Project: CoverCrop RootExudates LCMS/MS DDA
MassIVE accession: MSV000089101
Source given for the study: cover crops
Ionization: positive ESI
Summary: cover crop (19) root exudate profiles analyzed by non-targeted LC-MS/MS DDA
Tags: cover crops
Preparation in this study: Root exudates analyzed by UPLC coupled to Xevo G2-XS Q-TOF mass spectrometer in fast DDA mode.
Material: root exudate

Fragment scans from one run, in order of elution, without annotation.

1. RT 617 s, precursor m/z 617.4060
| ProductMz | Relative intensity (%) |
| ---: | ---: |
| 89.0601 | 73 |
| 99.1223 | 50 |
| 121.0723 | 43 |
| 133.0837 | 100 |
| 161.1031 | 51 |
| 165.0903 | 75 |
| 247.2024 | 45 |
| 247.2132 | 46 |
| 291.2302 | 56 |
| 291.2507 | 49 |
| 371.1683 | 48 |
| 439.5195 | 70 |
| 575.2887 | 49 |
| 617.4025 | 86 |

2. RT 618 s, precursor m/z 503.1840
| ProductMz | Relative intensity (%) |
| ---: | ---: |
| 97.0649 | 29 |
| 247.2108 | 33 |
| 357.2676 | 65 |
| 380.1222 | 50 |
| 381.0991 | 26 |
| 381.1212 | 86 |
| 381.1367 | 100 |
| 385.3272 | 32 |
| 400.8343 | 28 |
| 413.2438 | 30 |
| 444.2812 | 28 |
| 467.3125 | 35 |
| 485.3122 | 43 |
| 490.2737 | 26 |

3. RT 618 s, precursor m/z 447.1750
| ProductMz | Relative intensity (%) |
| ---: | ---: |
| 93.0649 | 22 |
| 137.0994 | 21 |
| 173.1428 | 24 |
| 207.1510 | 43 |
| 211.1332 | 32 |
| 257.1384 | 29 |
| 317.2281 | 57 |
| 323.7395 | 54 |
| 345.1044 | 30 |
| 401.2641 | 100 |
| 402.2747 | 30 |
| 406.3064 | 25 |
| 406.3220 | 28 |
| 429.3026 | 38 |

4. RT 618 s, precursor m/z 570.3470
| ProductMz | Relative intensity (%) |
| ---: | ---: |
| 133.0851 | 22 |
| 147.1326 | 58 |
| 207.0665 | 20 |
| 237.1436 | 19 |
| 245.1418 | 20 |
| 359.1929 | 19 |
| 371.1779 | 32 |
| 372.2671 | 56 |
| 415.3391 | 27 |
| 423.2782 | 100 |
| 451.2386 | 23 |
| 495.2756 | 40 |
| 503.2005 | 21 |
| 534.4328 | 30 |

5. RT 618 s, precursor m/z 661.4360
| ProductMz | Relative intensity (%) |
| ---: | ---: |
| 133.0874 | 44 |
| 165.0955 | 13 |
| 167.1102 | 13 |
| 211.1412 | 13 |
| 247.2115 | 27 |
| 248.2097 | 14 |
| 291.2346 | 39 |
| 363.1881 | 14 |
| 374.6966 | 11 |
| 422.2956 | 16 |
| 450.2925 | 11 |
| 495.9727 | 15 |
| 535.3163 | 15 |
| 661.4317 | 100 |

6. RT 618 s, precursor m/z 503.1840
| ProductMz | Relative intensity (%) |
| ---: | ---: |
| 89.0630 | 12 |
| 133.0863 | 18 |
| 182.0802 | 12 |
| 279.0617 | 19 |
| 302.0956 | 15 |
| 334.0783 | 13 |
| 367.2826 | 16 |
| 380.1261 | 38 |
| 381.1126 | 27 |
| 381.1303 | 100 |
| 422.2161 | 25 |
| 423.2436 | 13 |
| 463.3296 | 14 |
| 465.0276 | 13 |

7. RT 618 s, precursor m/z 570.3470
| ProductMz | Relative intensity (%) |
| ---: | ---: |
| 106.0633 | 49 |
| 108.0128 | 47 |
| 108.0922 | 62 |
| 144.0751 | 91 |
| 151.1123 | 60 |
| 233.1818 | 65 |
| 239.0863 | 47 |
| 277.2398 | 47 |
| 423.2738 | 67 |
| 437.0550 | 67 |
| 455.3221 | 100 |
| 487.2270 | 71 |
| 493.3373 | 76 |
| 535.3326 | 95 |

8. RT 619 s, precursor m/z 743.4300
| ProductMz | Relative intensity (%) |
| ---: | ---: |
| 175.1380 | 49 |
| 391.1196 | 100 |
| 398.7971 | 60 |
| 496.3178 | 70 |
| 503.2260 | 43 |
| 558.6758 | 43 |
| 565.0183 | 45 |
| 566.2551 | 43 |
| 575.2331 | 45 |
| 578.3116 | 47 |
| 613.3303 | 57 |
| 661.4146 | 55 |
| 670.4196 | 45 |
| 697.2867 | 45 |

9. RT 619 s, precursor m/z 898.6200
| ProductMz | Relative intensity (%) |
| ---: | ---: |
| 133.0843 | 3 |
| 335.2569 | 4 |
| 471.2533 | 2 |
| 511.3599 | 3 |
| 690.1439 | 2 |
| 756.4616 | 4 |
| 869.1929 | 2 |
| 881.5478 | 2 |
| 881.6016 | 3 |
| 882.5902 | 4 |
| 882.6151 | 3 |
| 892.8168 | 2 |
| 893.7325 | 4 |
| 898.6181 | 100 |

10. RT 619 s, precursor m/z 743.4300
| ProductMz | Relative intensity (%) |
| ---: | ---: |
| 117.0905 | 7 |
| 127.1159 | 6 |
| 133.0956 | 7 |
| 207.0707 | 10 |
| 229.0984 | 10 |
| 351.9509 | 7 |
| 494.0656 | 6 |
| 535.4272 | 6 |
| 558.6746 | 6 |
| 569.8272 | 16 |
| 603.5334 | 6 |
| 620.3535 | 6 |
| 683.9902 | 7 |
| 743.4349 | 100 |

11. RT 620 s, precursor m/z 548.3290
| ProductMz | Relative intensity (%) |
| ---: | ---: |
| 89.0653 | 27 |
| 147.1222 | 23 |
| 165.1021 | 27 |
| 210.2341 | 41 |
| 251.1250 | 25 |
| 262.1328 | 74 |
| 291.0446 | 23 |
| 361.3106 | 23 |
| 393.2919 | 27 |
| 397.2127 | 20 |
| 401.2889 | 100 |
| 481.2271 | 49 |
| 508.2824 | 20 |
| 538.1802 | 55 |

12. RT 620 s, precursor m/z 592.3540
| ProductMz | Relative intensity (%) |
| ---: | ---: |
| 123.0455 | 83 |
| 177.1187 | 56 |
| 230.8980 | 100 |
| 250.1820 | 80 |
| 371.1671 | 54 |
| 405.3373 | 83 |
| 419.2061 | 56 |
| 421.1989 | 69 |
| 437.2473 | 85 |
| 533.4224 | 78 |
| 546.3590 | 65 |
| 551.2364 | 61 |
| 574.4680 | 78 |
| 588.7354 | 52 |

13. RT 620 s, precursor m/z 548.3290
| ProductMz | Relative intensity (%) |
| ---: | ---: |
| 166.0897 | 56 |
| 177.1142 | 46 |
| 247.2138 | 40 |
| 319.2390 | 52 |
| 367.2051 | 42 |
| 377.1235 | 47 |
| 393.1824 | 74 |
| 403.3155 | 66 |
| 407.1490 | 60 |
| 415.1559 | 62 |
| 467.3160 | 71 |
| 481.2121 | 100 |
| 481.2292 | 52 |
| 490.2171 | 51 |

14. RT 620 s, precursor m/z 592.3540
| ProductMz | Relative intensity (%) |
| ---: | ---: |
| 127.1488 | 56 |
| 133.0898 | 71 |
| 135.0838 | 58 |
| 258.1221 | 53 |
| 347.2721 | 84 |
| 385.2986 | 53 |
| 389.1524 | 53 |
| 389.3622 | 53 |
| 410.3260 | 100 |
| 490.2255 | 71 |
| 500.3074 | 93 |
| 546.2726 | 91 |
| 547.3904 | 62 |
| 575.1530 | 87 |

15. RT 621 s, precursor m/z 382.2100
| ProductMz | Relative intensity (%) |
| ---: | ---: |
| 72.0819 | 4 |
| 84.0831 | 19 |
| 98.0584 | 6 |
| 131.0486 | 9 |
| 131.0564 | 4 |
| 135.0443 | 100 |
| 136.0507 | 8 |
| 159.0808 | 3 |
| 161.0594 | 13 |
| 175.0760 | 5 |
| 175.0851 | 4 |
| 187.0797 | 12 |
| 201.0932 | 5 |
| 283.1697 | 3 |

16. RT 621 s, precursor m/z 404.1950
| ProductMz | Relative intensity (%) |
| ---: | ---: |
| 111.0052 | 37 |
| 191.1126 | 72 |
| 234.1635 | 45 |
| 251.1615 | 36 |
| 280.2368 | 42 |
| 293.2103 | 36 |
| 308.2299 | 45 |
| 317.2860 | 43 |
| 322.2382 | 38 |
| 345.1813 | 35 |
| 363.1458 | 36 |
| 363.1781 | 100 |
| 363.1938 | 64 |
| 387.3138 | 50 |

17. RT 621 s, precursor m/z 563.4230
| ProductMz | Relative intensity (%) |
| ---: | ---: |
| 120.0655 | 97 |
| 145.1033 | 33 |
| 161.1410 | 67 |
| 182.1334 | 29 |
| 273.1732 | 29 |
| 373.1760 | 26 |
| 381.3531 | 42 |
| 408.3696 | 32 |
| 409.3742 | 81 |
| 441.8052 | 100 |
| 444.3766 | 38 |
| 444.3950 | 54 |
| 492.0250 | 27 |
| 527.4357 | 31 |

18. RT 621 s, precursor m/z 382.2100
| ProductMz | Relative intensity (%) |
| ---: | ---: |
| 72.0825 | 5 |
| 84.0827 | 8 |
| 98.0601 | 12 |
| 126.0950 | 4 |
| 131.0502 | 12 |
| 135.0450 | 100 |
| 136.0489 | 4 |
| 161.0593 | 10 |
| 173.0590 | 3 |
| 187.0768 | 8 |
| 283.1695 | 7 |

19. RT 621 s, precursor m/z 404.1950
| ProductMz | Relative intensity (%) |
| ---: | ---: |
| 90.9803 | 31 |
| 123.1247 | 55 |
| 250.1537 | 100 |
| 263.2086 | 28 |
| 283.1040 | 30 |
| 317.2776 | 30 |
| 317.2914 | 29 |
| 317.3534 | 90 |
| 344.1338 | 31 |
| 363.1444 | 32 |
| 386.3763 | 38 |
| 387.2667 | 32 |
| 387.2810 | 59 |
| 387.2946 | 62 |

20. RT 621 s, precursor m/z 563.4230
| ProductMz | Relative intensity (%) |
| ---: | ---: |
| 102.0645 | 27 |
| 120.0695 | 32 |
| 125.1026 | 47 |
| 231.0707 | 30 |
| 253.1080 | 21 |
| 395.1870 | 35 |
| 408.3660 | 100 |
| 409.3679 | 39 |
| 439.9579 | 36 |
| 441.8071 | 90 |
| 445.4027 | 25 |
| 446.2021 | 21 |
| 522.2934 | 22 |
| 563.4191 | 98 |

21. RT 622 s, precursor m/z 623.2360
| ProductMz | Relative intensity (%) |
| ---: | ---: |
| 121.1044 | 17 |
| 140.1175 | 18 |
| 227.1056 | 32 |
| 395.1915 | 23 |
| 545.2041 | 34 |
| 545.2264 | 60 |
| 545.2505 | 16 |
| 546.2375 | 21 |
| 573.2331 | 18 |
| 600.8716 | 17 |
| 605.2300 | 100 |
| 605.2554 | 83 |
| 606.2252 | 18 |
| 606.2514 | 36 |

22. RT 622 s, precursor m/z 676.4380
| ProductMz | Relative intensity (%) |
| ---: | ---: |
| 191.1064 | 13 |
| 240.1572 | 13 |
| 284.2314 | 21 |
| 379.2153 | 10 |
| 403.3320 | 20 |
| 415.1947 | 10 |
| 420.2157 | 12 |
| 523.4675 | 20 |
| 547.3259 | 11 |
| 578.4751 | 100 |
| 578.4985 | 60 |
| 579.4960 | 62 |
| 633.6965 | 32 |
| 648.4175 | 10 |

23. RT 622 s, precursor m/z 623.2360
| ProductMz | Relative intensity (%) |
| ---: | ---: |
| 252.0670 | 25 |
| 282.2808 | 18 |
| 395.1884 | 23 |
| 395.2057 | 24 |
| 403.2403 | 17 |
| 483.3859 | 18 |
| 509.7957 | 17 |
| 545.2360 | 57 |
| 546.2250 | 21 |
| 605.2314 | 50 |
| 605.2476 | 51 |
| 606.2460 | 36 |
| 606.2816 | 32 |
| 623.2437 | 100 |

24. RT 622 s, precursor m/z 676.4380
| ProductMz | Relative intensity (%) |
| ---: | ---: |
| 266.1223 | 25 |
| 281.1560 | 19 |
| 332.1394 | 20 |
| 371.2133 | 18 |
| 438.2331 | 26 |
| 475.2853 | 20 |
| 491.0753 | 24 |
| 578.4679 | 80 |
| 578.4877 | 100 |
| 579.4713 | 35 |
| 579.4944 | 65 |
| 579.5166 | 36 |
| 598.2920 | 18 |
| 636.4559 | 18 |

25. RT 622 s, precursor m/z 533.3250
| ProductMz | Relative intensity (%) |
| ---: | ---: |
| 235.1850 | 38 |
| 235.2104 | 32 |
| 243.0592 | 30 |
| 244.8514 | 44 |
| 253.1510 | 35 |
| 284.0108 | 29 |
| 352.3571 | 43 |
| 373.2387 | 35 |
| 395.1846 | 41 |
| 410.1326 | 71 |
| 410.1471 | 67 |
| 411.1366 | 100 |
| 421.1357 | 38 |
| 445.3367 | 29 |

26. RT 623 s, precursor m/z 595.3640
| ProductMz | Relative intensity (%) |
| ---: | ---: |
| 73.0338 | 50 |
| 135.1231 | 62 |
| 140.1496 | 79 |
| 170.0973 | 64 |
| 231.1023 | 42 |
| 245.1638 | 85 |
| 296.9873 | 65 |
| 395.2044 | 100 |
| 449.2986 | 65 |
| 454.3849 | 52 |
| 511.2629 | 47 |
| 517.3994 | 47 |
| 554.4259 | 42 |
| 577.3870 | 56 |

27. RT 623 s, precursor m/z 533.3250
| ProductMz | Relative intensity (%) |
| ---: | ---: |
| 116.0820 | 62 |
| 193.1649 | 35 |
| 204.8063 | 41 |
| 247.1322 | 35 |
| 253.1208 | 50 |
| 282.1656 | 38 |
| 331.3509 | 38 |
| 352.2356 | 41 |
| 408.2807 | 49 |
| 409.1347 | 74 |
| 411.1306 | 100 |
| 456.3187 | 35 |
| 488.2433 | 54 |
| 516.4219 | 50 |

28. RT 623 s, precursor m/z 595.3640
| ProductMz | Relative intensity (%) |
| ---: | ---: |
| 166.1661 | 100 |
| 221.1173 | 65 |
| 279.1794 | 81 |
| 318.2541 | 92 |
| 395.1807 | 71 |
| 396.1937 | 90 |
| 429.2062 | 79 |
| 455.3705 | 62 |
| 459.3165 | 75 |
| 493.1780 | 65 |
| 513.0904 | 71 |
| 513.5901 | 90 |
| 514.9385 | 63 |
| 592.5328 | 92 |

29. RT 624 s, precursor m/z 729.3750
| ProductMz | Relative intensity (%) |
| ---: | ---: |
| 73.0684 | 1 |
| 227.2125 | 1 |
| 253.0744 | 1 |
| 305.2489 | 1 |
| 357.2520 | 1 |
| 395.8479 | 1 |
| 400.2213 | 1 |
| 410.0986 | 1 |
| 480.3235 | 1 |
| 581.3488 | 1 |
| 581.3703 | 1 |
| 672.4832 | 1 |
| 687.4312 | 1 |
| 729.3832 | 100 |

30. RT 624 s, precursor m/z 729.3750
| ProductMz | Relative intensity (%) |
| ---: | ---: |
| 183.1839 | 3 |
| 231.1447 | 1 |
| 243.2166 | 3 |
| 304.0789 | 2 |
| 356.2825 | 1 |
| 389.1770 | 1 |
| 447.1472 | 1 |
| 497.8035 | 2 |
| 627.2977 | 1 |
| 642.3260 | 1 |
| 651.2379 | 2 |
| 688.4119 | 1 |
| 712.2952 | 1 |
| 729.3812 | 100 |

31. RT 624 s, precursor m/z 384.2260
| ProductMz | Relative intensity (%) |
| ---: | ---: |
| 86.0963 | 4 |
| 128.1068 | 3 |
| 131.0500 | 11 |
| 135.0445 | 100 |
| 136.0494 | 7 |
| 145.0657 | 3 |
| 149.0570 | 5 |
| 161.0600 | 9 |
| 173.0629 | 3 |
| 175.0835 | 3 |
| 187.0760 | 5 |
| 283.1705 | 4 |

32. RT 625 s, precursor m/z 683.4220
| ProductMz | Relative intensity (%) |
| ---: | ---: |
| 171.0692 | 61 |
| 183.1744 | 68 |
| 210.0910 | 100 |
| 351.6576 | 61 |
| 403.1065 | 93 |
| 406.2296 | 61 |
| 406.2497 | 100 |
| 500.2312 | 59 |
| 510.3076 | 98 |
| 622.3867 | 59 |
| 625.2191 | 61 |
| 643.4019 | 88 |
| 647.4261 | 81 |
| 665.4460 | 78 |

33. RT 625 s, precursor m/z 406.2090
| ProductMz | Relative intensity (%) |
| ---: | ---: |
| 89.0654 | 38 |
| 123.1071 | 25 |
| 169.1048 | 25 |
| 182.9996 | 29 |
| 198.9669 | 26 |
| 207.1311 | 27 |
| 210.1401 | 100 |
| 227.1004 | 30 |
| 246.1318 | 27 |
| 261.2011 | 42 |
| 307.1108 | 37 |
| 311.1653 | 25 |
| 326.3441 | 27 |
| 366.2537 | 44 |

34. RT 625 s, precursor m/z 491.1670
| ProductMz | Relative intensity (%) |
| ---: | ---: |
| 111.1163 | 18 |
| 123.0788 | 9 |
| 167.9996 | 10 |
| 187.0035 | 8 |
| 192.1189 | 9 |
| 253.2373 | 31 |
| 266.9662 | 12 |
| 267.9698 | 15 |
| 343.3084 | 12 |
| 409.1405 | 100 |
| 410.1458 | 12 |
| 431.3177 | 16 |
| 450.2371 | 10 |
| 451.3303 | 8 |

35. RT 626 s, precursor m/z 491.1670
| ProductMz | Relative intensity (%) |
| ---: | ---: |
| 197.0803 | 20 |
| 214.0149 | 19 |
| 233.0761 | 34 |
| 257.1363 | 19 |
| 293.1245 | 18 |
| 295.0000 | 20 |
| 313.1461 | 23 |
| 321.2878 | 21 |
| 341.0981 | 19 |
| 408.1513 | 24 |
| 409.1394 | 100 |
| 409.2683 | 33 |
| 410.1372 | 95 |
| 431.3180 | 21 |

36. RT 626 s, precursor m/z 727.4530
| ProductMz | Relative intensity (%) |
| ---: | ---: |
| 177.1177 | 13 |
| 203.0702 | 14 |
| 275.1454 | 7 |
| 295.2141 | 5 |
| 383.1772 | 5 |
| 406.2357 | 12 |
| 406.2540 | 7 |
| 411.3598 | 8 |
| 595.0640 | 6 |
| 645.0399 | 6 |
| 685.4592 | 6 |
| 687.4476 | 6 |
| 706.9631 | 8 |
| 727.4463 | 100 |

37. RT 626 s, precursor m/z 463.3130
| ProductMz | Relative intensity (%) |
| ---: | ---: |
| 171.0141 | 12 |
| 203.1930 | 25 |
| 224.0905 | 13 |
| 238.0124 | 13 |
| 310.3173 | 12 |
| 347.2728 | 13 |
| 361.3267 | 15 |
| 395.1852 | 100 |
| 395.2028 | 24 |
| 396.1938 | 26 |
| 405.1893 | 14 |
| 422.2168 | 12 |
| 446.3210 | 51 |
| 463.3181 | 70 |

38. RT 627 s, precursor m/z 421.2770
| ProductMz | Relative intensity (%) |
| ---: | ---: |
| 98.9848 | 5 |
| 108.0844 | 5 |
| 109.1061 | 6 |
| 169.1274 | 5 |
| 189.1709 | 5 |
| 229.2008 | 4 |
| 263.1706 | 8 |
| 264.1856 | 4 |
| 281.1842 | 26 |
| 281.1958 | 6 |
| 335.3110 | 7 |
| 374.3038 | 100 |
| 375.3054 | 10 |
| 404.2515 | 6 |

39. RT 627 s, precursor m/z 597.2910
| ProductMz | Relative intensity (%) |
| ---: | ---: |
| 133.0924 | 54 |
| 185.0962 | 43 |
| 188.1078 | 19 |
| 297.2440 | 46 |
| 305.1006 | 100 |
| 315.1831 | 20 |
| 315.1979 | 60 |
| 315.2084 | 25 |
| 395.1815 | 15 |
| 395.1960 | 18 |
| 396.1829 | 20 |
| 503.3071 | 15 |
| 513.2807 | 15 |
| 559.3639 | 17 |

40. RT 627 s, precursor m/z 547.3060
| ProductMz | Relative intensity (%) |
| ---: | ---: |
| 89.0593 | 100 |
| 133.0843 | 38 |
| 159.0834 | 48 |
| 177.1692 | 38 |
| 191.1270 | 45 |
| 219.1480 | 45 |
| 233.1775 | 45 |
| 292.1743 | 53 |
| 321.1508 | 42 |
| 361.0694 | 47 |
| 370.3173 | 38 |
| 391.2884 | 38 |
| 465.1626 | 48 |
| 487.3342 | 73 |

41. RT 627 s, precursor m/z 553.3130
| ProductMz | Relative intensity (%) |
| ---: | ---: |
| 57.0720 | 69 |
| 103.0419 | 100 |
| 103.0790 | 78 |
| 117.0938 | 71 |
| 133.0881 | 66 |
| 183.1728 | 79 |
| 333.2003 | 69 |
| 383.3069 | 53 |
| 393.2053 | 91 |
| 457.8002 | 57 |
| 471.4396 | 50 |
| 507.2738 | 48 |
| 509.1649 | 67 |
| 547.1589 | 62 |

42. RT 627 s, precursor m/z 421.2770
| ProductMz | Relative intensity (%) |
| ---: | ---: |
| 145.1023 | 7 |
| 155.0434 | 5 |
| 250.1786 | 4 |
| 263.1744 | 6 |
| 264.1780 | 9 |
| 281.1782 | 11 |
| 281.1894 | 22 |
| 282.1986 | 5 |
| 341.2748 | 4 |
| 354.3415 | 4 |
| 374.3022 | 100 |
| 375.2977 | 9 |
| 375.3139 | 16 |
| 381.2622 | 5 |

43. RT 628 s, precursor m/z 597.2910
| ProductMz | Relative intensity (%) |
| ---: | ---: |
| 98.9855 | 11 |
| 240.0488 | 12 |
| 305.0953 | 54 |
| 305.1086 | 100 |
| 315.1960 | 59 |
| 338.2881 | 18 |
| 396.1950 | 31 |
| 416.9886 | 17 |
| 449.7663 | 13 |
| 475.2455 | 17 |
| 541.2034 | 12 |
| 552.4642 | 11 |
| 557.3078 | 11 |
| 580.3646 | 15 |

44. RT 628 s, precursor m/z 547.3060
| ProductMz | Relative intensity (%) |
| ---: | ---: |
| 73.0703 | 58 |
| 149.0298 | 58 |
| 182.1220 | 58 |
| 207.0988 | 49 |
| 304.6870 | 44 |
| 352.3247 | 82 |
| 363.0884 | 93 |
| 395.1968 | 100 |
| 397.2054 | 49 |
| 412.3066 | 51 |
| 460.3431 | 74 |
| 476.3138 | 44 |
| 485.4118 | 77 |
| 529.3279 | 51 |

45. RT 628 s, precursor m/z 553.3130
| ProductMz | Relative intensity (%) |
| ---: | ---: |
| 57.0734 | 86 |
| 67.0557 | 66 |
| 89.0612 | 54 |
| 103.0443 | 68 |
| 155.1088 | 54 |
| 203.0935 | 66 |
| 382.1965 | 78 |
| 385.2132 | 60 |
| 464.3591 | 56 |
| 469.2881 | 60 |
| 485.1128 | 100 |
| 487.1699 | 66 |
| 495.3206 | 62 |
| 513.2534 | 64 |

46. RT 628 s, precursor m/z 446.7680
| ProductMz | Relative intensity (%) |
| ---: | ---: |
| 85.0673 | 31 |
| 159.1187 | 17 |
| 173.0017 | 23 |
| 195.1406 | 21 |
| 199.0721 | 18 |
| 359.2906 | 30 |
| 366.3145 | 30 |
| 385.3223 | 26 |
| 387.2932 | 100 |
| 405.2929 | 18 |
| 406.2306 | 25 |
| 406.3018 | 28 |
| 429.3443 | 21 |
| 429.3846 | 43 |

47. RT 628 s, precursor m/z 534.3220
| ProductMz | Relative intensity (%) |
| ---: | ---: |
| 142.9371 | 6 |
| 211.2056 | 7 |
| 233.1174 | 6 |
| 266.1151 | 7 |
| 275.2312 | 8 |
| 290.1857 | 8 |
| 307.2249 | 6 |
| 365.1914 | 5 |
| 493.2766 | 5 |
| 499.2356 | 12 |
| 511.8056 | 8 |
| 516.3787 | 6 |
| 517.3289 | 9 |
| 534.3271 | 100 |

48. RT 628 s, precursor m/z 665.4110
| ProductMz | Relative intensity (%) |
| ---: | ---: |
| 177.1191 | 4 |
| 184.0772 | 7 |
| 184.0838 | 4 |
| 197.0822 | 4 |
| 208.0724 | 4 |
| 337.2047 | 9 |
| 362.0733 | 4 |
| 383.1994 | 4 |
| 461.2478 | 9 |
| 478.3644 | 4 |
| 605.1580 | 8 |
| 632.7867 | 4 |
| 660.6185 | 5 |
| 665.4195 | 100 |

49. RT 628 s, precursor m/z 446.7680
| ProductMz | Relative intensity (%) |
| ---: | ---: |
| 102.0707 | 67 |
| 195.0857 | 54 |
| 199.1553 | 65 |
| 206.1968 | 75 |
| 306.2049 | 96 |
| 325.1967 | 52 |
| 364.9990 | 88 |
| 365.2245 | 54 |
| 366.3158 | 79 |
| 406.2199 | 58 |
| 407.2324 | 100 |
| 407.2554 | 73 |
| 420.1940 | 63 |
| 437.8742 | 81 |

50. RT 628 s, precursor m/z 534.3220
| ProductMz | Relative intensity (%) |
| ---: | ---: |
| 102.0691 | 100 |
| 138.1451 | 45 |
| 183.1099 | 48 |
| 278.1158 | 56 |
| 395.1845 | 48 |
| 399.1478 | 66 |
| 404.3062 | 44 |
| 410.8210 | 56 |
| 417.1659 | 29 |
| 460.1915 | 29 |
| 472.3946 | 30 |
| 475.3266 | 41 |
| 517.3444 | 35 |
| 527.3718 | 33 |

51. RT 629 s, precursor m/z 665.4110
| ProductMz | Relative intensity (%) |
| ---: | ---: |
| 161.1344 | 5 |
| 184.0713 | 8 |
| 365.2658 | 4 |
| 392.2733 | 4 |
| 471.2536 | 5 |
| 471.3083 | 5 |
| 488.3511 | 5 |
| 501.8341 | 4 |
| 561.4395 | 4 |
| 605.3948 | 5 |
| 609.5145 | 4 |
| 633.3213 | 8 |
| 647.4301 | 7 |
| 665.4166 | 100 |

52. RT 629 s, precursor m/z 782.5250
| ProductMz | Relative intensity (%) |
| ---: | ---: |
| 207.0752 | 2 |
| 240.8751 | 2 |
| 356.1990 | 2 |
| 463.1519 | 3 |
| 498.7883 | 2 |
| 505.4016 | 2 |
| 580.6043 | 2 |
| 647.9689 | 3 |
| 701.3972 | 3 |
| 705.0969 | 2 |
| 715.3830 | 3 |
| 745.1069 | 2 |
| 765.3885 | 2 |
| 782.5297 | 100 |

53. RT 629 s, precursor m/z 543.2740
| ProductMz | Relative intensity (%) |
| ---: | ---: |
| 162.9945 | 8 |
| 179.1513 | 9 |
| 184.0915 | 11 |
| 185.1425 | 13 |
| 221.1629 | 13 |
| 251.0447 | 11 |
| 251.0625 | 8 |
| 347.9507 | 8 |
| 419.2327 | 31 |
| 441.1910 | 8 |
| 463.2335 | 9 |
| 463.2599 | 100 |
| 463.2830 | 12 |
| 464.2557 | 18 |

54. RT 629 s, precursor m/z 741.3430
| ProductMz | Relative intensity (%) |
| ---: | ---: |
| 169.0910 | 5 |
| 268.1639 | 2 |
| 301.9523 | 3 |
| 370.1671 | 3 |
| 379.1829 | 3 |
| 396.1910 | 4 |
| 428.8026 | 3 |
| 463.3468 | 3 |
| 517.2246 | 4 |
| 544.2219 | 2 |
| 644.4814 | 3 |
| 651.3482 | 2 |
| 724.3785 | 4 |
| 741.3495 | 100 |

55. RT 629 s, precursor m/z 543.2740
| ProductMz | Relative intensity (%) |
| ---: | ---: |
| 239.1416 | 10 |
| 258.1503 | 7 |
| 298.1181 | 7 |
| 310.1617 | 14 |
| 351.1880 | 10 |
| 379.1667 | 15 |
| 405.9467 | 10 |
| 413.1971 | 11 |
| 420.1968 | 10 |
| 463.2614 | 100 |
| 463.2859 | 8 |
| 464.2665 | 41 |
| 465.2534 | 7 |
| 520.8120 | 12 |

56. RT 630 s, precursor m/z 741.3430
| ProductMz | Relative intensity (%) |
| ---: | ---: |
| 348.1727 | 11 |
| 386.8408 | 7 |
| 395.1855 | 6 |
| 459.2946 | 6 |
| 481.3544 | 9 |
| 555.2512 | 7 |
| 565.2201 | 23 |
| 576.1816 | 8 |
| 599.3956 | 8 |
| 601.3666 | 6 |
| 613.4112 | 6 |
| 670.3034 | 6 |
| 724.4742 | 9 |
| 741.3366 | 100 |

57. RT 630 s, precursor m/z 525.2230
| ProductMz | Relative intensity (%) |
| ---: | ---: |
| 127.1605 | 14 |
| 133.0872 | 34 |
| 183.2132 | 9 |
| 189.0390 | 10 |
| 233.0698 | 23 |
| 268.3213 | 10 |
| 357.2303 | 9 |
| 365.2931 | 9 |
| 385.1862 | 9 |
| 401.2469 | 10 |
| 420.3046 | 11 |
| 445.2890 | 100 |
| 446.2863 | 17 |
| 446.3112 | 15 |

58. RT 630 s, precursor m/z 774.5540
| ProductMz | Relative intensity (%) |
| ---: | ---: |
| 101.0618 | 100 |
| 175.1414 | 13 |
| 217.1506 | 64 |
| 218.1471 | 11 |
| 229.1478 | 11 |
| 251.1880 | 26 |
| 309.2299 | 12 |
| 323.2033 | 9 |
| 531.2394 | 16 |
| 574.3307 | 9 |
| 694.0046 | 8 |
| 697.2853 | 8 |
| 728.4308 | 15 |
| 759.5471 | 10 |

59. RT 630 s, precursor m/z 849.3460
| ProductMz | Relative intensity (%) |
| ---: | ---: |
| 117.0934 | 8 |
| 347.2493 | 12 |
| 421.2657 | 8 |
| 529.3301 | 12 |
| 531.2546 | 14 |
| 596.3581 | 6 |
| 603.1909 | 7 |
| 605.4601 | 10 |
| 606.3145 | 6 |
| 746.6160 | 7 |
| 775.4240 | 7 |
| 797.8077 | 6 |
| 814.3493 | 8 |
| 849.3443 | 100 |

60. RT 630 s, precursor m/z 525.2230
| ProductMz | Relative intensity (%) |
| ---: | ---: |
| 89.0605 | 42 |
| 111.1198 | 37 |
| 125.1351 | 31 |
| 133.0831 | 49 |
| 133.0914 | 45 |
| 195.1236 | 53 |
| 231.1814 | 30 |
| 233.0707 | 71 |
| 259.0833 | 45 |
| 313.2174 | 37 |
| 358.2292 | 33 |
| 401.2693 | 69 |
| 441.2937 | 37 |
| 445.2816 | 100 |

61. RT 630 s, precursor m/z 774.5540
| ProductMz | Relative intensity (%) |
| ---: | ---: |
| 101.0608 | 100 |
| 101.0677 | 21 |
| 133.0863 | 11 |
| 175.1425 | 15 |
| 217.1410 | 11 |
| 275.1828 | 9 |
| 343.1579 | 8 |
| 401.8388 | 11 |
| 431.2406 | 14 |
| 453.1163 | 8 |
| 543.3247 | 9 |
| 644.9230 | 9 |
| 682.4419 | 11 |
| 774.5505 | 61 |

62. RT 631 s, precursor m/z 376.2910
| ProductMz | Relative intensity (%) |
| ---: | ---: |
| 95.0889 | 34 |
| 107.0854 | 54 |
| 133.0965 | 100 |
| 136.9253 | 36 |
| 137.1362 | 91 |
| 165.0935 | 40 |
| 175.1408 | 60 |
| 216.1072 | 54 |
| 249.0570 | 93 |
| 285.1924 | 41 |
| 335.1749 | 36 |
| 355.7277 | 67 |
| 358.1358 | 51 |
| 376.2862 | 64 |

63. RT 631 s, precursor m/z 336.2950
| ProductMz | Relative intensity (%) |
| ---: | ---: |
| 69.0716 | 36 |
| 81.0718 | 28 |
| 83.0861 | 37 |
| 91.0552 | 42 |
| 93.0736 | 33 |
| 95.0868 | 100 |
| 97.1001 | 52 |
| 107.0898 | 30 |
| 109.1031 | 70 |
| 121.1058 | 93 |
| 123.1161 | 42 |
| 148.1288 | 28 |
| 237.2252 | 34 |
| 319.3007 | 30 |

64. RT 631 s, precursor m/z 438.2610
| ProductMz | Relative intensity (%) |
| ---: | ---: |
| 112.0409 | 49 |
| 123.1194 | 44 |
| 171.1210 | 65 |
| 188.1499 | 51 |
| 211.1475 | 100 |
| 233.1566 | 69 |
| 235.0667 | 47 |
| 238.1688 | 58 |
| 256.0946 | 44 |
| 269.0797 | 53 |
| 294.9808 | 45 |
| 345.0618 | 53 |
| 378.1886 | 44 |
| 385.3408 | 49 |

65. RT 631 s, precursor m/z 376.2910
| ProductMz | Relative intensity (%) |
| ---: | ---: |
| 89.0581 | 69 |
| 103.0614 | 85 |
| 107.0903 | 85 |
| 123.1191 | 100 |
| 125.1014 | 61 |
| 133.1079 | 74 |
| 151.1461 | 59 |
| 175.1492 | 85 |
| 193.1628 | 77 |
| 196.1712 | 79 |
| 264.0721 | 69 |
| 275.1964 | 74 |
| 277.8430 | 64 |
| 302.1866 | 61 |

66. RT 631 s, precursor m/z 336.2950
| ProductMz | Relative intensity (%) |
| ---: | ---: |
| 81.0662 | 61 |
| 81.0732 | 51 |
| 91.0551 | 27 |
| 93.0692 | 32 |
| 95.0884 | 100 |
| 109.1012 | 80 |
| 119.0891 | 28 |
| 123.1172 | 34 |
| 125.1014 | 33 |
| 135.1208 | 33 |
| 147.1167 | 32 |
| 161.1368 | 41 |
| 163.1519 | 28 |
| 320.1570 | 27 |

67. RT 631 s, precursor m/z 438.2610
| ProductMz | Relative intensity (%) |
| ---: | ---: |
| 132.9836 | 46 |
| 133.0910 | 56 |
| 135.1174 | 78 |
| 159.1259 | 63 |
| 184.0764 | 61 |
| 196.1149 | 56 |
| 339.1508 | 47 |
| 339.1692 | 83 |
| 379.3819 | 54 |
| 393.2538 | 46 |
| 397.1611 | 71 |
| 397.1947 | 100 |
| 399.2013 | 68 |
| 421.2741 | 75 |

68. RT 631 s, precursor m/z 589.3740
| ProductMz | Relative intensity (%) |
| ---: | ---: |
| 233.1774 | 8 |
| 249.1593 | 9 |
| 252.0988 | 10 |
| 305.1389 | 13 |
| 365.2086 | 9 |
| 382.9819 | 9 |
| 422.3643 | 9 |
| 448.2661 | 12 |
| 529.3634 | 28 |
| 531.2607 | 20 |
| 532.2419 | 11 |
| 548.3079 | 13 |
| 572.8052 | 21 |
| 589.3793 | 100 |

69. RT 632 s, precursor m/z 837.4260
| ProductMz | Relative intensity (%) |
| ---: | ---: |
| 104.1086 | 4 |
| 336.1966 | 5 |
| 580.2318 | 6 |
| 581.5753 | 6 |
| 583.2667 | 4 |
| 598.3431 | 5 |
| 598.4235 | 6 |
| 664.8403 | 4 |
| 713.4045 | 4 |
| 777.1053 | 4 |
| 819.4001 | 4 |
| 822.1822 | 5 |
| 828.4144 | 8 |
| 837.4224 | 100 |

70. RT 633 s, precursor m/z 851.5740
| ProductMz | Relative intensity (%) |
| ---: | ---: |
| 471.3077 | 2 |
| 576.2809 | 2 |
| 609.6394 | 2 |
| 646.5443 | 2 |
| 649.5850 | 2 |
| 671.7134 | 2 |
| 676.3796 | 2 |
| 689.5302 | 2 |
| 698.9270 | 4 |
| 795.4534 | 2 |
| 799.4839 | 2 |
| 812.2782 | 2 |
| 831.3959 | 2 |
| 851.5731 | 100 |

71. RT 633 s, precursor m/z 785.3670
| ProductMz | Relative intensity (%) |
| ---: | ---: |
| 85.0636 | 3 |
| 187.1429 | 7 |
| 337.1946 | 6 |
| 413.2038 | 4 |
| 428.2904 | 12 |
| 532.0001 | 4 |
| 534.7827 | 6 |
| 577.1094 | 4 |
| 607.3475 | 4 |
| 650.4575 | 8 |
| 655.1444 | 6 |
| 694.0006 | 5 |
| 746.3813 | 4 |
| 785.3777 | 100 |

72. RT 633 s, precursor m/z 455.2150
| ProductMz | Relative intensity (%) |
| ---: | ---: |
| 121.0713 | 43 |
| 133.0844 | 54 |
| 170.1525 | 29 |
| 192.1060 | 66 |
| 243.1311 | 29 |
| 256.1958 | 29 |
| 269.1981 | 28 |
| 327.1479 | 100 |
| 333.8332 | 41 |
| 360.0105 | 33 |
| 372.9898 | 33 |
| 381.2273 | 43 |
| 414.1979 | 47 |
| 415.2252 | 45 |

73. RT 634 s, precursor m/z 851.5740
| ProductMz | Relative intensity (%) |
| ---: | ---: |
| 144.0812 | 5 |
| 148.0389 | 2 |
| 280.9819 | 2 |
| 418.3205 | 2 |
| 456.2488 | 2 |
| 473.2849 | 2 |
| 473.3767 | 3 |
| 564.5870 | 2 |
| 759.3793 | 2 |
| 764.8824 | 2 |
| 805.6385 | 2 |
| 807.3021 | 2 |
| 834.5512 | 2 |
| 851.5716 | 100 |

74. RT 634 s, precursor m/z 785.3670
| ProductMz | Relative intensity (%) |
| ---: | ---: |
| 177.1197 | 52 |
| 340.8760 | 46 |
| 443.7762 | 56 |
| 475.2748 | 57 |
| 608.8712 | 41 |
| 647.2974 | 77 |
| 650.0402 | 39 |
| 653.5307 | 49 |
| 668.8693 | 39 |
| 671.4305 | 82 |
| 685.4605 | 41 |
| 700.1851 | 41 |
| 735.2960 | 100 |
| 767.5496 | 41 |

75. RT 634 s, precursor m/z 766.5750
| ProductMz | Relative intensity (%) |
| ---: | ---: |
| 95.0878 | 2 |
| 211.1025 | 3 |
| 212.1436 | 2 |
| 233.1512 | 2 |
| 307.0522 | 3 |
| 373.3261 | 2 |
| 459.5586 | 2 |
| 483.3996 | 2 |
| 485.3586 | 2 |
| 499.1539 | 2 |
| 670.4598 | 2 |
| 725.3008 | 2 |
| 751.7869 | 2 |
| 766.5834 | 100 |

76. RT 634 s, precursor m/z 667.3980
| ProductMz | Relative intensity (%) |
| ---: | ---: |
| 272.9530 | 68 |
| 297.1106 | 56 |
| 300.1948 | 61 |
| 351.2754 | 73 |
| 376.2019 | 85 |
| 409.9645 | 66 |
| 441.2461 | 90 |
| 491.2992 | 98 |
| 517.6926 | 80 |
| 580.7964 | 76 |
| 600.3089 | 80 |
| 604.1832 | 68 |
| 618.3931 | 66 |
| 627.3136 | 100 |

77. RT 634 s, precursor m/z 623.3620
| ProductMz | Relative intensity (%) |
| ---: | ---: |
| 189.1168 | 36 |
| 351.0771 | 37 |
| 355.1358 | 100 |
| 359.2298 | 71 |
| 464.2144 | 40 |
| 493.3509 | 44 |
| 505.4586 | 37 |
| 518.5923 | 52 |
| 523.2004 | 55 |
| 565.3678 | 99 |
| 577.3580 | 53 |
| 579.3079 | 60 |
| 587.3946 | 36 |
| 600.3878 | 44 |

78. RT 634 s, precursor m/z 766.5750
| ProductMz | Relative intensity (%) |
| ---: | ---: |
| 116.0301 | 2 |
| 144.0804 | 3 |
| 177.1088 | 2 |
| 202.1481 | 4 |
| 312.0175 | 2 |
| 419.1297 | 3 |
| 474.3610 | 2 |
| 506.3583 | 3 |
| 526.2419 | 2 |
| 578.8374 | 2 |
| 605.3597 | 3 |
| 722.2639 | 2 |
| 750.0566 | 3 |
| 766.5862 | 100 |

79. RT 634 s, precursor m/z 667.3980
| ProductMz | Relative intensity (%) |
| ---: | ---: |
| 232.9651 | 93 |
| 234.0755 | 58 |
| 237.1129 | 70 |
| 237.1220 | 56 |
| 262.1813 | 67 |
| 264.1780 | 53 |
| 311.3163 | 81 |
| 402.0925 | 56 |
| 425.1461 | 58 |
| 457.2357 | 65 |
| 463.1969 | 100 |
| 510.2713 | 56 |
| 600.4008 | 77 |
| 655.4128 | 84 |

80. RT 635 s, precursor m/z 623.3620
| ProductMz | Relative intensity (%) |
| ---: | ---: |
| 239.2451 | 41 |
| 295.2188 | 38 |
| 363.1734 | 58 |
| 379.2628 | 53 |
| 390.1740 | 71 |
| 404.1501 | 41 |
| 415.2553 | 39 |
| 447.2124 | 46 |
| 494.8022 | 49 |
| 519.4030 | 75 |
| 563.8627 | 62 |
| 583.8834 | 79 |
| 597.8889 | 100 |
| 605.3300 | 54 |

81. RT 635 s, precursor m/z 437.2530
| ProductMz | Relative intensity (%) |
| ---: | ---: |
| 97.1010 | 42 |
| 163.1508 | 57 |
| 177.1592 | 52 |
| 223.2059 | 48 |
| 235.1445 | 40 |
| 256.2083 | 53 |
| 269.0767 | 77 |
| 317.2293 | 43 |
| 341.0042 | 68 |
| 351.2341 | 100 |
| 355.1521 | 48 |
| 393.1989 | 42 |
| 396.1971 | 90 |
| 396.2419 | 68 |

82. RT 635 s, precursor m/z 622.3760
| ProductMz | Relative intensity (%) |
| ---: | ---: |
| 407.2228 | 80 |
| 577.3637 | 100 |
| 578.2061 | 81 |
| 579.1427 | 68 |

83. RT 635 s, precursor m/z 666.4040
| ProductMz | Relative intensity (%) |
| ---: | ---: |
| 133.0819 | 49 |
| 146.0939 | 70 |
| 184.0694 | 50 |
| 184.0773 | 51 |
| 232.9291 | 60 |
| 236.0833 | 48 |
| 391.8502 | 52 |
| 533.3920 | 100 |
| 592.7594 | 56 |
| 607.3656 | 62 |
| 648.4816 | 59 |

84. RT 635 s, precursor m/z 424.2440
| ProductMz | Relative intensity (%) |
| ---: | ---: |
| 89.0585 | 61 |
| 101.0495 | 41 |
| 111.0845 | 55 |
| 177.1202 | 55 |
| 181.9948 | 48 |
| 240.1094 | 45 |
| 285.1771 | 41 |
| 304.7406 | 48 |
| 322.2752 | 61 |
| 324.2761 | 100 |
| 327.0820 | 59 |
| 354.1420 | 45 |
| 383.2061 | 42 |
| 406.2520 | 77 |

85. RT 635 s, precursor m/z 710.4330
| ProductMz | Relative intensity (%) |
| ---: | ---: |
| 351.1832 | 42 |
| 360.3133 | 80 |
| 394.1765 | 70 |
| 466.2050 | 44 |
| 469.1606 | 53 |
| 482.2581 | 91 |
| 585.9782 | 53 |
| 643.2689 | 52 |
| 650.4453 | 63 |
| 651.4663 | 80 |
| 665.4047 | 100 |
| 669.3614 | 45 |
| 693.4433 | 81 |
| 694.0939 | 47 |

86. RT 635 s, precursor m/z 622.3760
| ProductMz | Relative intensity (%) |
| ---: | ---: |
| 133.0884 | 100 |

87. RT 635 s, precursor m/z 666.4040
| ProductMz | Relative intensity (%) |
| ---: | ---: |
| 146.0866 | 62 |
| 606.4374 | 57 |
| 606.8635 | 100 |
| 621.3909 | 82 |

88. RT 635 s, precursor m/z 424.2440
| ProductMz | Relative intensity (%) |
| ---: | ---: |
| 133.0845 | 50 |
| 140.0938 | 34 |
| 181.9788 | 31 |
| 185.1281 | 42 |
| 278.0987 | 42 |
| 312.2981 | 30 |
| 322.2736 | 100 |
| 383.1516 | 49 |
| 383.1991 | 44 |
| 383.2415 | 36 |
| 385.1829 | 55 |
| 407.0599 | 48 |
| 407.2670 | 34 |
| 407.2853 | 33 |

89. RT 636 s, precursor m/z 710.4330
| ProductMz | Relative intensity (%) |
| ---: | ---: |
| 144.0843 | 28 |
| 416.8731 | 26 |
| 446.1739 | 26 |
| 490.3176 | 29 |
| 536.3137 | 30 |
| 541.1575 | 30 |
| 571.2035 | 29 |
| 575.9553 | 100 |
| 583.3033 | 26 |
| 595.4904 | 91 |
| 602.3243 | 46 |
| 624.0673 | 32 |
| 708.4622 | 27 |

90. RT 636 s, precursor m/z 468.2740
| ProductMz | Relative intensity (%) |
| ---: | ---: |
| 89.0629 | 31 |
| 133.0833 | 100 |
| 142.1657 | 26 |
| 175.0999 | 23 |
| 177.1159 | 28 |
| 226.9475 | 25 |
| 384.2459 | 24 |
| 385.1878 | 25 |
| 432.2527 | 31 |

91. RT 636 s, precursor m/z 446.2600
| ProductMz | Relative intensity (%) |
| ---: | ---: |
| 79.0537 | 43 |
| 89.0621 | 34 |
| 121.1019 | 42 |
| 123.1203 | 73 |
| 133.0986 | 34 |
| 179.0783 | 36 |
| 185.1192 | 39 |
| 268.1061 | 29 |
| 353.3799 | 29 |
| 362.8085 | 69 |
| 364.2635 | 94 |
| 365.2642 | 40 |
| 403.3243 | 29 |
| 405.3106 | 100 |
